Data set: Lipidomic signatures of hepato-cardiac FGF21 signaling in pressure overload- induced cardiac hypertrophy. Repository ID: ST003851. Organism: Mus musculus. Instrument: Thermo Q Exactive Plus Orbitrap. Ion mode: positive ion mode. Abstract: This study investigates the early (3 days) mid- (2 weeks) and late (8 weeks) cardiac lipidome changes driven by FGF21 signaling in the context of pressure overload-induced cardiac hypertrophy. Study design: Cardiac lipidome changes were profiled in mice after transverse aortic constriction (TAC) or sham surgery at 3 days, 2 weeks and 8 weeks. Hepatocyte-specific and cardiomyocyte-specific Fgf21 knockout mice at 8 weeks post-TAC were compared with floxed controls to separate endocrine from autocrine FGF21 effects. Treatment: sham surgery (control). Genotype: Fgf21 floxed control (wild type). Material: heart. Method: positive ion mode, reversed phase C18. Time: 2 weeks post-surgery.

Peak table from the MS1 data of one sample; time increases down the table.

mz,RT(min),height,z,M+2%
161.107,9.78,1.5e5,-,-
192.263,9.78,1.4e5,-,-
769.250,9.78,1.4e5,-,-
631.566,9.78,1.3e5,-,-
822.598,9.78,1.1e5,-,-
827.610,9.78,1.1e5,-,-
884.693,9.78,1.1e5,-,-
531.900,9.78,1.0e5,-,-
743.579,9.78,9.0e4,-,-
458.347,9.78,8.0e4,-,-
192.261,9.78,7.8e4,-,-
772.567,9.79,8.6e5,1,-
537.535,9.79,6.0e5,1,-
186.058,9.79,4.5e5,-,-
750.544,9.79,2.9e5,1,-
855.638,9.79,2.8e5,-,-
703.575,9.79,1.9e5,1,-
759.637,9.79,1.9e5,-,-
874.633,9.79,1.8e5,-,-
783.635,9.79,1.2e5,-,-
883.686,9.79,1.2e5,-,-
604.539,9.79,1.0e5,-,-
334.185,9.79,7.7e4,-,-
1486.120,9.81,4.8e5,1,58
793.591,9.81,2.0e5,-,-
754.619,9.81,1.3e5,-,-
1283.818,9.81,1.3e5,1,-
759.609,9.81,1.1e5,-,-
893.657,9.81,1.0e5,-,-
771.636,9.83,5.8e5,1,19
906.671,9.83,2.3e5,1,-
826.606,9.83,1.9e5,-,-
806.509,9.83,1.7e5,-,-
627.503,9.83,1.1e5,-,-
827.624,9.83,1.1e5,-,-
653.524,9.83,8.4e4,-,-
776.559,9.84,1.7e6,1,-
777.646,9.84,5.3e5,1,-
812.576,9.84,4.3e5,1,-
195.122,9.84,2.0e5,-,-
870.658,9.84,9.0e4,-,-
818.637,9.84,8.0e4,-,-
668.619,9.86,2.6e5,1,-
704.515,9.86,9.6e4,-,-
790.534,9.88,1.8e6,1,-
540.535,9.88,1.1e6,1,7
868.654,9.88,1.8e5,-,-
881.673,9.88,1.4e5,1,-
567.728,9.88,7.9e4,-,-
167.154,9.90,9.0e5,-,-
164.143,9.90,4.3e5,-,-
653.550,9.90,2.0e5,1,-
625.644,9.90,1.6e5,-,-
767.604,9.90,1.2e5,-,-
895.691,9.90,9.6e4,-,-
210.196,9.90,9.1e4,-,-
816.551,9.93,4.6e5,1,-
638.656,9.93,2.2e5,-,-
892.653,9.93,1.2e5,-,-
448.290,9.93,8.8e4,-,-
608.525,9.96,8.6e5,1,-
171.185,9.96,8.2e5,-,-
337.273,9.96,3.7e5,1,-
740.557,9.96,3.4e5,1,-
870.598,9.96,2.0e5,1,-
824.557,9.96,1.4e5,1,-
812.519,9.96,1.2e5,-,-
776.629,9.96,1.1e5,1,-
629.453,9.96,1.1e5,-,-
591.498,9.96,8.8e4,-,-
606.420,9.96,8.3e4,2,-
639.496,9.98,2.4e6,1,9
796.621,9.98,1.6e6,1,13
662.572,9.98,8.6e5,1,-
617.514,9.98,5.8e5,1,-
655.470,9.98,5.8e5,1,-
676.588,9.98,4.6e5,1,-
624.640,9.98,3.6e5,-,-
832.582,9.98,3.5e5,1,-
613.480,9.98,2.3e5,1,-
856.581,9.98,2.1e5,-,-
661.551,9.98,1.6e5,-,-
599.504,9.98,1.5e5,1,-
628.783,9.98,1.2e5,-,-
704.620,9.98,1.1e5,-,-
719.637,9.98,1.1e5,-,-
348.237,9.98,1.1e5,-,-
606.671,9.98,1.0e5,-,-
828.550,9.98,1.0e5,1,-
756.552,9.98,9.0e4,-,-
690.604,9.98,8.3e4,-,-
472.089,9.98,7.8e4,-,-
823.630,10.01,2.6e5,-,-
826.622,10.01,1.3e5,-,-
629.118,10.03,1.3e5,-,-
352.232,10.03,8.3e4,-,-
842.603,10.04,4.5e5,1,11
812.659,10.04,1.6e5,1,-
222.112,10.04,1.1e5,-,-
814.536,10.04,1.1e5,-,-
225.209,10.04,8.1e4,-,-
857.586,10.05,1.2e5,-,-
596.609,10.05,1.0e5,-,-
582.593,10.05,1.0e5,-,-
772.586,10.07,4.7e5,1,-
478.007,10.07,1.2e5,3,-
716.508,10.08,3.3e5,2,-
728.560,10.08,2.1e5,-,-
1432.006,10.08,8.5e4,1,-
684.556,10.08,7.8e4,-,-
766.572,10.09,5.9e5,1,-
884.613,10.09,1.7e5,1,-
788.518,10.09,9.1e4,-,-
664.624,10.09,8.9e4,-,-
766.536,10.11,9.1e5,1,-
846.636,10.11,4.2e5,1,-
804.591,10.11,1.4e5,1,-
707.492,10.11,9.0e4,-,-
775.606,10.13,2.8e6,-,-
858.597,10.13,4.5e5,1,-
802.644,10.13,3.0e5,1,-
729.562,10.13,1.2e5,-,-
920.685,10.13,9.5e4,-,-
171.185,10.18,7.4e5,-,-
894.669,10.18,4.6e5,1,18
714.544,10.18,3.7e5,1,-
845.673,10.18,2.9e5,1,-
513.842,10.18,1.4e5,-,-
880.652,10.18,9.6e4,-,-
782.511,10.18,9.3e4,-,-
170.096,10.18,8.9e4,-,-
874.571,10.18,7.9e4,-,-
1488.097,10.21,1.4e6,1,37
834.583,10.21,9.7e5,1,-
603.534,10.21,8.1e5,1,-
790.609,10.21,7.7e5,1,14
797.652,10.21,6.9e5,1,13
831.658,10.21,3.1e5,1,27
1496.098,10.21,1.6e5,1,-
589.567,10.21,9.1e4,-,-
775.589,10.24,1.6e6,-,-
184.073,10.24,1.5e6,1,-
1464.132,10.24,1.1e5,-,-
385.273,10.26,2.4e5,1,-
888.647,10.26,1.2e5,-,-
372.222,10.26,9.3e4,-,-
770.572,10.28,1.7e6,1,-
635.540,10.28,1.3e6,1,12
877.679,10.28,8.1e5,1,18
829.678,10.28,7.1e5,1,12
508.282,10.28,6.8e5,1,-
526.292,10.28,6.2e5,1,-
790.574,10.28,2.9e5,1,-
823.640,10.28,2.8e5,-,-
1496.141,10.28,2.6e5,1,28
392.292,10.28,2.5e5,-,-
710.572,10.28,1.7e5,1,-
194.263,10.28,1.1e5,-,-
700.552,10.28,1.0e5,-,-
777.261,10.28,8.2e4,-,-
182.190,10.28,8.2e4,-,-
611.540,10.28,8.0e4,-,-
894.646,10.28,7.9e4,-,-
863.662,10.30,1.4e6,1,18
891.694,10.30,1.3e5,1,-
877.657,10.30,1.2e5,-,-
759.535,10.30,1.2e5,-,-
833.477,10.30,1.1e5,1,-
815.517,10.30,9.4e4,-,-
598.504,10.30,9.2e4,-,-
870.648,10.30,8.6e4,-,-
274.164,10.30,8.2e4,-,-
782.568,10.32,1.4e6,1,-
657.784,10.32,3.0e5,3,-
985.669,10.32,1.5e5,2,-
759.547,10.32,1.5e5,-,-
758.537,10.32,1.1e5,-,-
552.535,10.34,1.0e6,1,9
534.524,10.34,7.2e5,1,-
870.669,10.34,6.8e5,1,15
730.619,10.34,2.3e5,1,-
493.589,10.34,1.1e5,-,-
493.338,10.34,1.1e5,-,-
852.657,10.34,1.0e5,-,-
195.138,10.34,8.4e4,-,-
779.646,10.34,8.0e4,-,-
800.547,10.35,2.6e5,1,-
596.572,10.35,9.0e4,-,-
224.128,10.36,1.5e6,-,-
657.450,10.36,2.4e5,-,-
814.516,10.36,2.0e5,-,-
639.640,10.36,1.3e5,-,-
892.654,10.36,8.2e4,-,-
798.540,10.38,1.9e6,-,-
508.897,10.38,8.6e4,-,-
610.588,10.38,8.3e4,-,-
568.566,10.38,8.0e4,-,-
770.607,10.39,1.4e6,-,-
195.123,10.39,1.5e5,-,-
772.615,10.39,1.3e5,-,-
